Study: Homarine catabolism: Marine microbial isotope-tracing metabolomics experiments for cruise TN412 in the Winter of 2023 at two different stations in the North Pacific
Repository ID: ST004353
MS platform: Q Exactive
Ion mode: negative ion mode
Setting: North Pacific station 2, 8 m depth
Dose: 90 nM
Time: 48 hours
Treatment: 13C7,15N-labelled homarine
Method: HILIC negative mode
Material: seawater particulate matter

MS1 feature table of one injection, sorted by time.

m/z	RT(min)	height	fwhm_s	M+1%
356.885	8.74	6.1e4	44	-
72.008	8.74	4.7e4	40	-
377.983	8.76	4.6e4	8	-
61.017	8.77	2.0e5	17	-
222.915	8.77	4.7e4	15	-
61.001	8.79	3.7e5	34	-
211.073	8.79	4.8e4	15	-
242.078	8.80	4.8e4	14	-
154.947	8.82	6.4e4	46	-
61.036	8.83	7.4e4	9	-
180.052	8.83	4.3e4	12	-
146.965	8.85	7.5e4	66	-
286.923	8.87	4.6e4	6	-
93.033	8.88	2.1e5	55	-
61.017	8.94	3.7e5	11	-
184.007	8.96	4.2e4	25	-
116.927	8.97	2.8e5	127	-
188.093	8.99	7.6e4	24	-
101.023	8.99	7.6e4	33	-
160.097	8.99	6.3e4	10	-
116.024	9.00	1.9e5	9	-
183.067	9.00	1.0e5	15	-
107.037	9.00	9.9e4	12	-
156.056	9.00	9.9e4	18	-
112.039	9.00	5.5e4	14	-
117.045	9.00	5.4e4	16	-
212.017	9.00	5.1e4	42	-
199.062	9.00	5.0e4	15	-
224.094	9.00	4.8e4	9	-
146.081	9.00	4.7e4	12	-
151.039	9.00	4.3e4	24	-
150.041	9.02	3.8e5	11	-
61.017	9.02	2.7e5	5	-
61.001	9.04	2.3e5	5	-
172.957	9.04	1.0e5	57	-
237.089	9.04	7.7e4	14	-
243.100	9.04	6.1e4	23	-
119.048	9.04	5.4e4	13	-
76.003	9.04	4.8e4	17	-
96.056	9.05	1.9e5	14	-
172.023	9.05	7.8e4	13	-
133.015	9.05	4.3e4	10	-
102.055	9.07	1.6e5	47	-
166.062	9.07	8.7e4	7	-
115.029	9.07	6.4e4	40	-
201.089	9.07	5.8e4	17	-
123.067	9.07	4.4e4	11	-
148.112	9.07	4.4e4	32	-
210.078	9.10	1.1e5	13	-
95.060	9.10	6.9e4	23	-
79.029	9.10	5.9e4	36	-
227.105	9.10	4.5e4	11	-
93.045	9.11	7.2e4	16	-
76.969	9.13	4.8e5	72	-
176.082	9.14	7.9e4	19	-
61.027	9.14	6.6e4	23	-
146.024	9.14	4.2e4	41	-
121.040	9.16	2.2e5	6	-
137.035	9.16	1.7e5	15	-
96.976	9.16	1.2e5	163	-
185.083	9.16	1.2e5	16	-
147.067	9.17	4.9e5	5	-
175.062	9.17	4.6e5	5	-
356.885	9.17	4.6e5	6	-
145.983	9.17	4.5e5	6	-
90.009	9.17	4.5e5	5	-
179.057	9.17	4.1e5	5	-
336.889	9.17	4.0e5	5	-
389.871	9.17	3.8e5	8	-
303.903	9.17	3.6e5	4	-
119.024	9.17	3.6e5	4	-
140.977	9.17	3.5e5	5	-
156.942	9.17	3.5e5	4	-
186.078	9.17	3.5e5	15	-
162.067	9.17	3.4e5	15	-
108.019	9.17	3.3e5	5	-
95.024	9.17	3.2e5	18	-
172.062	9.17	3.1e5	5	-
352.894	9.17	2.8e5	4	-
144.056	9.17	2.7e5	14	-
250.921	9.17	2.7e5	4	-
200.094	9.17	2.6e5	5	-
418.866	9.17	2.6e5	4	-
222.915	9.17	2.6e5	4	-
173.083	9.17	2.5e5	15	-
146.071	9.17	2.5e5	16	-
177.078	9.17	2.5e5	15	-
409.867	9.17	2.4e5	6	-
283.907	9.17	2.4e5	5	-
202.073	9.17	2.3e5	5	-
149.046	9.17	2.2e5	16	-
198.078	9.17	2.2e5	15	-
161.046	9.17	2.1e5	5	-
133.040	9.17	2.1e5	7	-
160.051	9.17	2.1e5	5	-
97.040	9.17	2.0e5	7	-
378.874	9.17	1.9e5	4	-
108.056	9.17	1.8e5	15	-
187.062	9.17	1.8e5	14	-
173.046	9.17	1.8e5	6	-
216.089	9.17	1.8e5	6	-
146.035	9.17	1.8e5	5	-
84.019	9.17	1.8e5	4	-
134.071	9.17	1.8e5	16	-
161.083	9.17	1.8e5	4	-
160.062	9.17	1.7e5	5	-
190.073	9.17	1.6e5	15	-
178.062	9.17	1.5e5	5	-
228.089	9.17	1.5e5	4	-
135.055	9.17	1.4e5	15	-
184.062	9.17	1.4e5	5	-
165.077	9.17	1.4e5	16	-
151.062	9.17	1.4e5	5	-
225.089	9.17	1.3e5	4	-
94.040	9.17	1.3e5	5	-
103.998	9.17	1.3e5	4	-
164.046	9.17	1.3e5	6	-
191.093	9.17	1.2e5	5	-
113.035	9.17	1.2e5	15	-
152.046	9.17	1.2e5	16	-
158.046	9.17	1.2e5	6	-
201.078	9.17	1.1e5	5	-
174.067	9.17	1.1e5	15	-
203.093	9.17	1.0e5	6	-
150.030	9.17	1.0e5	15	-
142.962	9.17	1.0e5	6	-
117.020	9.17	1.0e5	16	-
188.057	9.17	1.0e5	16	-
154.061	9.17	9.9e4	5	-
206.937	9.17	9.5e4	7	-
200.057	9.17	9.3e4	12	-
151.050	9.17	9.3e4	17	-
139.050	9.17	9.2e4	10	-
159.030	9.17	9.0e4	18	-
239.105	9.17	8.9e4	6	-
204.089	9.17	8.9e4	25	-
104.024	9.17	8.7e4	6	-
199.073	9.17	8.3e4	5	-
176.057	9.17	7.9e4	11	-
169.051	9.17	7.8e4	14	-
211.074	9.17	7.7e4	16	-
143.035	9.17	7.4e4	22	-
242.105	9.17	7.3e4	16	-
87.008	9.17	6.3e4	20	-
182.047	9.17	6.3e4	6	-
259.920	9.17	6.0e4	13	-
119.035	9.17	6.0e4	14	-
93.018	9.17	5.6e4	10	-
292.906	9.17	5.5e4	12	-
110.024	9.17	5.2e4	7	-
345.888	9.17	5.1e4	27	-
312.012	9.17	4.7e4	18	-
230.105	9.17	4.6e4	9	-
398.870	9.17	4.3e4	8	-
110.071	9.17	4.3e4	10	-
80.916	9.19	3.9e5	3	-
239.923	9.19	5.2e4	34	-
253.093	9.22	1.1e5	12	-
116.071	9.24	1.4e5	12	-
95.975	9.25	4.5e4	48	-
80.964	9.30	3.4e5	15	-
163.896	9.30	1.0e5	9	-
165.894	9.32	9.5e4	7	-
61.002	9.36	2.5e5	6	-
72.008	9.36	5.4e4	8	-
140.046	9.36	5.0e4	12	-
123.067	9.36	5.0e4	6	-
151.025	9.38	1.5e5	22	-
303.682	9.38	1.1e5	22	-
164.046	9.38	7.3e4	12	-
141.001	9.39	9.2e4	85	-
301.683	9.39	8.4e4	12	-
224.875	9.39	7.6e4	6	-
226.873	9.39	6.2e4	18	-
61.115	9.41	1.8e5	30	-
76.987	9.41	1.2e5	11	-
98.035	9.41	7.6e4	12	-
310.675	9.41	7.2e4	34	-
76.003	9.41	6.0e4	6	-
61.037	9.41	5.8e4	5	-
166.062	9.41	5.6e4	7	-
146.054	9.41	4.9e4	11	-
147.030	9.41	4.5e4	5	-
93.008	9.42	2.5e5	7	-
155.036	9.42	4.3e4	12	-
61.017	9.44	2.4e5	7	-
296.688	9.49	9.6e4	22	-
300.685	9.50	2.2e5	34	-
284.733	9.50	1.8e5	17	-
252.884	9.50	1.6e5	20	-
117.091	9.50	1.0e5	10	-
388.640	9.50	9.5e4	15	-
305.680	9.50	9.4e4	31	-
152.995	9.50	8.3e4	10	-
200.823	9.50	5.4e4	5	-
61.017	9.52	4.6e5	15	-
160.842	9.52	1.6e5	13	-
286.731	9.52	1.5e5	17	-
120.908	9.52	9.0e4	23	-
386.641	9.52	8.0e4	15	-
294.689	9.52	7.1e4	21	-
222.817	9.52	4.9e4	13	-
61.004	9.54	1.1e5	12	-
490.548	9.54	7.0e4	12	-
181.842	9.54	6.7e4	16	-
122.035	9.55	4.2e5	5	-
110.035	9.55	3.8e5	5	-
90.009	9.55	3.4e5	6	-
111.055	9.55	3.2e5	8	-
147.067	9.55	2.9e5	5	-
108.019	9.55	2.2e5	6	-
69.008	9.55	2.0e5	19	-
121.040	9.55	1.6e5	7	-
97.040	9.55	1.5e5	27	-
94.029	9.55	1.4e5	5	-
118.910	9.55	9.5e4	26	-
228.089	9.55	9.3e4	7	-
80.903	9.55	8.7e4	9	-
78.905	9.55	7.7e4	16	-
148.051	9.57	4.7e5	5	-
133.051	9.57	4.7e5	5	-
157.051	9.57	4.4e5	6	-
107.043	9.57	4.1e5	6	-
136.051	9.57	4.1e5	5	-
171.067	9.57	4.1e5	4	-
118.040	9.57	3.9e5	5	-
186.078	9.57	2.4e5	5	-
175.062	9.57	2.3e5	5	-
108.056	9.57	1.6e5	7	-
198.078	9.57	1.6e5	7	-
67.029	9.57	1.5e5	8	-
161.082	9.57	1.4e5	3	-
187.062	9.57	1.3e5	8	-
61.998	9.57	1.3e5	121	-
174.078	9.57	8.5e4	15	-
204.089	9.57	7.6e4	21	-
390.638	9.57	7.3e4	13	-
282.735	9.57	7.0e4	17	-
119.024	9.58	2.3e5	6	-
156.942	9.58	2.2e5	7	-
144.975	9.58	1.6e5	5	-
135.067	9.58	1.4e5	8	-
80.877	9.58	1.1e5	13	-
61.036	9.58	1.1e5	46	-
80.929	9.58	9.7e4	16	-
78.931	9.58	9.3e4	15	-
212.132	9.58	5.0e4	38	-
61.017	9.60	2.6e5	9	-
254.882	9.60	1.9e5	19	-
214.080	9.60	1.7e5	39	-
298.686	9.60	9.5e4	14	-
78.881	9.60	9.0e4	20	-
265.922	9.60	7.7e4	10	-
158.844	9.60	7.2e4	15	-
123.826	9.60	5.9e4	28	-
307.679	9.61	8.2e4	11	-
162.840	9.61	6.8e4	14	-
72.008	9.63	5.0e4	14	-
346.734	9.63	4.9e4	9	-
308.676	9.64	3.0e5	34	-
93.033	9.64	2.0e5	58	-
121.029	9.64	9.1e4	30	-
179.844	9.64	8.4e4	21	-
492.546	9.64	8.4e4	15	-
218.896	9.64	7.6e4	16	-
129.091	9.64	6.3e4	26	-
226.898	9.64	5.1e4	14	-
61.027	9.67	8.4e4	27	-
127.050	9.67	6.3e4	21	-
412.148	9.67	6.0e4	9	-
169.098	9.67	5.5e4	33	-
161.083	9.69	1.1e5	14	-
92.032	9.69	6.5e4	15	-
93.045	9.69	6.2e4	10	-
122.071	9.69	5.0e4	23	-
146.055	9.69	4.6e4	14	-
143.920	9.69	4.6e4	5	-
178.848	9.69	4.2e4	5	-
114.055	9.70	1.0e5	14	-
61.027	9.72	6.7e4	16	-
107.037	9.72	6.2e4	21	-
121.051	9.73	4.8e5	17	-
136.051	9.73	4.6e5	17	-
131.035	9.73	4.5e5	17	-
148.051	9.73	3.8e5	22	-
133.051	9.73	3.7e5	18	-
171.067	9.73	3.5e5	16	-
134.035	9.73	3.5e5	18	-
159.067	9.73	3.4e5	16	-
144.056	9.73	2.2e5	11	-
133.040	9.73	1.1e5	14	-
184.062	9.73	9.4e4	12	-
210.078	9.73	8.9e4	10	-
104.024	9.73	8.7e4	18	-
174.067	9.73	8.6e4	15	-
63.999	9.73	8.5e4	35	-
191.093	9.73	8.2e4	8	-
152.046	9.73	8.0e4	20	-
164.046	9.73	8.0e4	11	-
301.684	9.73	7.9e4	14	-
199.074	9.73	7.4e4	13	-
139.050	9.73	7.1e4	9	-
158.072	9.73	7.1e4	12	-
218.105	9.73	6.4e4	10	-
243.100	9.73	6.3e4	8	-
120.019	9.73	6.0e4	20	-
94.040	9.73	5.4e4	13	-
176.082	9.73	5.3e4	15	-
115.029	9.73	4.8e4	14	-
179.057	9.73	4.5e4	13	-
130.040	9.75	4.4e5	17	-
175.062	9.75	1.9e5	16	-
96.056	9.75	1.8e5	23	-
237.089	9.75	4.7e4	11	-
169.051	9.77	4.9e4	14	-
132.019	9.77	4.5e4	10	-
190.073	9.78	1.1e5	11	-
156.056	9.78	7.7e4	8	-
183.067	9.78	6.6e4	21	-
147.030	9.78	4.8e4	6	-
61.001	9.80	2.9e5	6	-
214.082	9.80	1.4e5	7	-
165.894	9.80	8.2e4	15	-
163.896	9.80	8.1e4	20	-
123.055	9.81	2.9e5	12	-
172.062	9.81	1.3e5	15	-
173.046	9.81	9.5e4	14	-
113.035	9.81	8.1e4	23	-
201.078	9.81	7.5e4	14	-
94.004	9.81	6.6e4	12	-
191.057	9.81	5.3e4	19	-
112.039	9.81	4.9e4	19	-
151.050	9.81	4.3e4	10	-
163.062	9.83	3.6e5	16	-
122.035	9.83	3.1e5	17	-
138.066	9.83	2.0e5	17	-
75.993	9.83	1.4e5	65	-
202.073	9.83	1.1e5	13	-
76.987	9.83	1.1e5	6	-
216.089	9.83	1.0e5	11	-
98.035	9.83	7.9e4	14	-
117.020	9.83	7.7e4	10	-
79.029	9.83	7.5e4	13	-
158.046	9.83	7.3e4	7	-
164.082	9.83	7.3e4	13	-
138.030	9.83	6.8e4	12	-
203.093	9.83	6.8e4	13	-
123.019	9.83	5.8e4	24	-
150.030	9.83	5.0e4	21	-
76.003	9.83	4.9e4	12	-
210.059	9.86	6.2e4	24	-
77.968	9.86	5.0e4	28	-
80.964	9.89	3.7e5	36	-
61.017	9.91	2.3e5	8	-
414.163	9.95	1.7e5	15	20
132.983	9.95	1.1e5	23	-
172.976	9.95	5.3e4	31	-
238.949	9.97	5.3e4	21	-
76.990	9.98	1.5e5	78	-
172.957	9.98	5.2e4	19	-
239.923	9.98	5.0e4	12	-
194.905	9.98	4.3e4	18	-
61.027	10.00	6.2e4	11	-
142.962	10.00	4.9e4	15	-
378.874	10.00	4.2e4	14	-
148.961	10.00	4.2e4	22	-
116.927	10.03	1.9e5	22	-
115.075	10.03	1.6e5	53	-
61.005	10.03	6.2e4	10	-
115.039	10.03	4.5e4	15	-
92.049	10.05	9.6e4	55	-
260.731	10.05	8.4e4	12	-
262.728	10.05	6.8e4	12	-
253.093	10.08	1.4e5	13	-
258.733	10.08	7.6e4	10	-
156.997	10.09	1.1e5	30	-
141.066	10.09	1.0e5	9	-
180.066	10.09	6.0e4	14	-
61.017	10.11	2.2e5	5	-
152.995	10.11	1.4e5	11	-
214.783	10.11	1.1e5	15	-
218.778	10.11	5.5e4	15	-
61.017	10.12	3.7e5	5	-
94.924	10.12	1.9e5	4	-
216.780	10.12	1.2e5	14	-
256.236	10.12	5.0e4	37	-
180.958	10.14	3.7e5	4	-
90.009	10.14	2.6e5	17	-
166.957	10.14	2.1e5	3	-
175.062	10.14	2.1e5	19	-
246.898	10.14	2.0e5	7	-
180.926	10.14	1.8e5	4	-
222.915	10.14	1.6e5	3	-
197.807	10.14	1.6e5	15	-
135.067	10.14	1.5e5	5	-
200.094	10.14	1.2e5	5	-
108.056	10.14	1.1e5	17	-
179.057	10.14	1.0e5	8	-
195.810	10.14	9.6e4	24	-
178.062	10.14	6.5e4	5	-
